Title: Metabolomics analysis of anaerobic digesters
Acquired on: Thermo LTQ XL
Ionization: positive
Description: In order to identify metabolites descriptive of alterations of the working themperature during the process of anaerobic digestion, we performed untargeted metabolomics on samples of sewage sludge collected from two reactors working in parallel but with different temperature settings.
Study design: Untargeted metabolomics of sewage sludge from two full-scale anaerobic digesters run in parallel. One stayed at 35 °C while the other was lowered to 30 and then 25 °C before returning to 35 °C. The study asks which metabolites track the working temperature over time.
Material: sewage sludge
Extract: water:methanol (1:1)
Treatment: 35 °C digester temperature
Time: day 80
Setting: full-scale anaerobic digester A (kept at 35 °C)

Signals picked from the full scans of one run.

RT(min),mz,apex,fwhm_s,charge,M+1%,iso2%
2.92,118.086,1.4e4,25,-,-,-
2.93,268.110,1.1e4,18,-,-,-
2.95,274.267,1.3e4,8,-,-,-
2.95,397.294,8.6e3,78,-,-,-
2.96,69.044,1.0e5,14,-,-,-
2.98,60.044,3.6e5,6,-,-,-
2.98,137.043,1.9e4,14,-,-,-
2.98,231.170,1.4e4,33,-,-,-
2.98,276.280,1.1e4,20,-,-,-
3.01,60.044,3.0e5,6,-,-,-
3.01,114.091,1.3e4,10,-,-,-
3.01,286.106,8.7e3,10,-,-,-
3.01,96.921,8.7e3,7,-,-,-
3.02,59.060,3.0e5,6,-,-,-
3.02,142.016,4.7e4,66,-,-,-
3.02,325.072,8.8e3,8,-,-,-
3.04,138.042,1.4e4,12,-,-,-
3.04,286.120,1.1e4,57,-,-,-
3.04,272.100,8.0e3,30,-,-,-
3.05,64.015,3.6e5,6,1,2,-
3.09,268.098,1.5e4,20,-,-,-
3.09,254.096,8.6e3,46,-,-,-
3.10,286.107,8.6e3,21,-,-,-
3.12,327.200,1.0e4,7,-,-,-
3.12,81.044,9.2e3,31,-,-,-
3.12,154.086,8.8e3,44,-,-,-
3.13,60.044,3.4e5,16,-,-,-
3.13,64.015,3.2e5,5,-,-,-
3.13,59.060,2.4e5,8,-,-,-
3.13,139.050,1.0e4,23,-,-,-
3.15,111.066,2.6e4,37,-,-,-
3.16,88.075,2.5e5,10,-,-,-
3.16,163.017,1.6e4,41,-,-,-
3.18,61.047,7.8e3,23,-,-,-
3.19,64.015,2.9e5,5,-,-,-
3.21,112.896,8.2e3,7,-,-,-
3.22,74.096,5.0e4,55,-,-,-
3.24,64.015,3.8e5,6,-,-,-
3.24,179.972,1.2e4,11,-,-,-
3.26,291.048,2.5e4,49,-,-,-
3.26,105.042,1.4e4,26,-,-,-
3.27,136.061,3.7e5,14,-,-,-
3.27,253.093,6.3e4,40,-,-,-
3.29,59.060,2.6e5,3,1,1,-
3.29,96.921,1.7e4,4,-,-,-
3.29,274.267,1.2e4,10,-,-,-
3.29,424.363,8.2e3,19,-,-,-
3.30,112.895,8.0e3,21,-,-,-
3.32,378.149,7.6e3,16,-,-,-
3.39,64.015,3.4e5,9,-,-,-
3.39,345.231,1.2e4,16,-,-,-
3.43,60.044,3.6e5,16,-,-,-
3.43,136.061,3.0e5,9,-,-,-
3.43,88.075,2.7e5,9,-,-,-
3.43,287.116,7.0e4,47,-,-,-
3.44,327.201,1.4e4,31,-,-,-
3.46,59.060,2.6e5,10,1,2,-
3.46,399.260,1.1e4,33,-,-,-
3.47,88.075,2.7e5,6,-,-,-
3.47,290.268,6.8e4,99,-,-,-
3.47,300.965,7.9e3,20,-,-,-
3.49,60.044,3.0e5,5,-,-,-
3.50,64.015,3.6e5,4,-,-,-
3.50,377.145,2.7e4,46,1,27,-
3.50,177.032,1.2e4,8,-,-,-
3.52,344.228,8.4e4,56,-,-,-
3.52,225.054,5.7e4,124,-,-,-
3.52,111.066,3.0e4,48,-,-,-
3.52,274.279,1.7e4,46,-,-,-
3.52,558.436,1.4e4,20,-,-,-
3.52,365.157,1.2e4,39,-,-,-
3.52,105.042,1.1e4,12,-,-,-
3.52,79.990,8.5e3,8,-,-,-
3.53,64.015,2.8e5,3,1,2,-
3.53,276.280,1.0e4,29,-,-,-
3.55,286.107,1.2e4,23,-,-,-
3.56,311.146,7.7e3,51,-,-,-
3.58,60.044,3.8e5,6,-,-,-
3.58,88.075,2.7e5,6,-,-,-
3.61,64.015,3.8e5,6,-,-,-
3.61,59.060,2.5e5,6,-,-,-
3.63,268.097,1.2e4,9,-,-,-
3.63,358.367,1.0e4,39,-,-,-
3.63,89.079,1.0e4,8,-,-,-
3.67,242.080,3.9e4,114,-,-,-
3.67,111.066,2.6e4,8,-,-,-
3.69,124.086,1.5e4,26,-,-,-
3.69,276.280,1.3e4,47,-,-,-
3.69,80.993,8.5e3,34,-,-,-
3.72,60.044,3.6e5,13,-,-,-
3.72,136.061,9.8e4,14,-,-,-
3.73,118.086,8.8e3,15,-,-,-
3.75,300.289,9.3e3,19,-,-,-
3.78,286.120,8.5e3,6,-,-,-
3.80,111.066,2.8e4,24,-,-,-
3.80,164.037,2.7e4,25,-,-,-
3.80,272.196,7.7e3,44,-,-,-
3.81,88.075,3.2e5,14,-,-,-
3.81,269.088,1.4e5,56,-,-,-
3.84,59.060,2.5e5,6,-,-,-
3.84,263.009,1.2e4,31,-,-,-
3.84,165.113,8.3e3,11,-,-,-
3.87,270.091,1.2e4,53,-,-,-
3.89,60.044,3.6e5,11,-,-,-
3.89,284.098,1.2e4,49,-,-,-
3.89,81.044,8.8e3,9,-,-,-
3.92,251.069,8.7e3,16,-,-,-
3.97,88.075,3.0e5,7,-,-,-
3.97,59.060,2.5e5,15,-,-,-
3.98,60.044,3.7e5,8,-,-,-
3.98,242.113,4.0e4,47,1,13,-
4.01,64.015,3.5e5,7,-,-,-
4.03,88.075,3.2e5,6,-,-,-
4.03,244.190,6.9e4,10,1,13,-
4.03,302.243,8.0e3,11,-,-,-
4.03,216.065,7.9e3,14,-,-,-
4.04,69.044,1.3e5,40,-,-,-
4.04,126.066,5.4e4,38,-,-,-
4.04,226.180,1.7e4,11,-,-,-
4.04,328.321,1.3e4,70,-,-,-
4.04,105.042,1.0e4,21,-,-,-
4.04,274.282,9.8e3,16,-,-,-
4.06,307.044,1.9e4,65,-,-,-
4.06,291.272,1.2e4,49,-,-,-
4.06,112.895,9.0e3,38,-,-,-
4.09,60.044,3.7e5,12,-,-,-
4.10,74.096,5.0e4,95,-,-,-
4.10,274.267,1.3e4,28,-,-,-
4.10,286.121,9.0e3,18,-,-,-
4.10,303.955,7.8e3,22,-,-,-
4.12,274.268,1.4e4,14,-,-,-
4.14,274.279,1.7e4,29,-,-,-
4.14,289.113,7.8e3,9,-,-,-
4.15,88.075,3.2e5,4,-,-,-
4.15,59.060,2.7e5,10,-,-,-
4.15,143.081,1.1e4,70,-,-,-
4.15,131.081,1.1e4,14,-,-,-
4.17,60.044,3.6e5,7,-,-,-
4.17,64.015,3.5e5,6,-,-,-
4.20,88.075,2.9e5,5,-,-,-
4.20,268.098,1.3e4,6,-,-,-
4.20,286.107,1.1e4,31,-,-,-
4.20,81.044,7.9e3,9,-,-,-
4.21,64.015,3.7e5,4,-,-,-
4.21,230.175,1.5e4,5,-,-,-
4.21,178.072,8.0e3,11,-,-,-
4.21,284.222,8.0e3,21,-,-,-
4.24,88.075,3.2e5,8,-,-,-
4.24,118.086,1.3e4,7,-,-,-
4.26,268.096,1.1e4,14,-,-,-
4.27,64.015,3.5e5,5,-,-,-
4.27,389.257,9.6e3,26,-,-,-
4.27,328.321,8.4e3,8,-,-,-
4.27,300.253,8.4e3,6,-,-,-
4.29,210.079,1.0e4,37,-,-,-
4.29,213.054,9.2e3,91,-,-,-
4.32,164.110,2.1e5,28,1,5,-
4.32,171.149,5.6e4,211,-,-,-
4.32,141.065,8.5e3,37,-,-,-
4.32,112.895,8.0e3,47,-,-,-
4.34,144.982,1.7e5,110,-,-,-
4.35,388.254,5.6e4,58,-,-,-
4.35,286.107,9.3e3,4,-,-,-
4.35,372.036,8.9e3,28,-,-,-
4.37,391.284,1.1e4,31,-,-,-
4.37,283.026,8.6e3,25,-,-,-
4.38,364.342,7.7e3,11,-,-,-
4.40,59.060,2.8e5,8,-,-,-
4.40,164.056,7.8e3,23,-,-,-
4.44,88.075,3.5e5,4,-,-,-
4.44,59.060,3.2e5,10,-,-,-
4.44,159.043,1.1e5,91,-,-,-
4.44,300.053,1.3e4,43,-,-,-
4.44,198.922,1.0e4,17,-,-,-
4.44,184.928,8.6e3,8,-,-,-
4.44,81.044,8.0e3,20,-,-,-
4.44,145.985,7.7e3,10,-,-,-
4.46,60.044,3.9e5,13,-,-,-
4.46,409.183,9.1e3,14,-,-,-
4.46,424.363,7.6e3,40,-,-,-
4.47,274.281,1.3e4,9,-,-,-
4.47,274.266,1.2e4,15,-,-,-
4.47,279.159,1.2e4,29,-,-,-
4.49,152.959,1.6e4,7,-,-,-
4.51,118.086,1.4e4,12,-,-,-
4.51,350.326,7.8e3,24,-,-,-
4.52,96.921,1.2e4,15,-,-,-
4.52,259.107,1.1e4,47,-,-,-
4.52,207.043,8.0e3,32,-,-,-
4.52,570.456,8.0e3,9,-,-,-
4.54,268.097,1.2e4,4,-,-,-
4.58,268.097,1.7e4,5,-,-,-
4.58,105.042,1.3e4,35,-,-,-
4.58,286.120,1.2e4,44,-,-,-
4.58,161.092,1.2e4,10,-,-,-
4.58,320.982,7.5e3,6,-,-,-
4.60,137.045,2.8e5,10,-,-,-
4.60,274.279,2.0e4,20,-,-,-
4.60,274.267,1.5e4,17,-,-,-
4.61,88.075,3.3e5,6,-,-,-
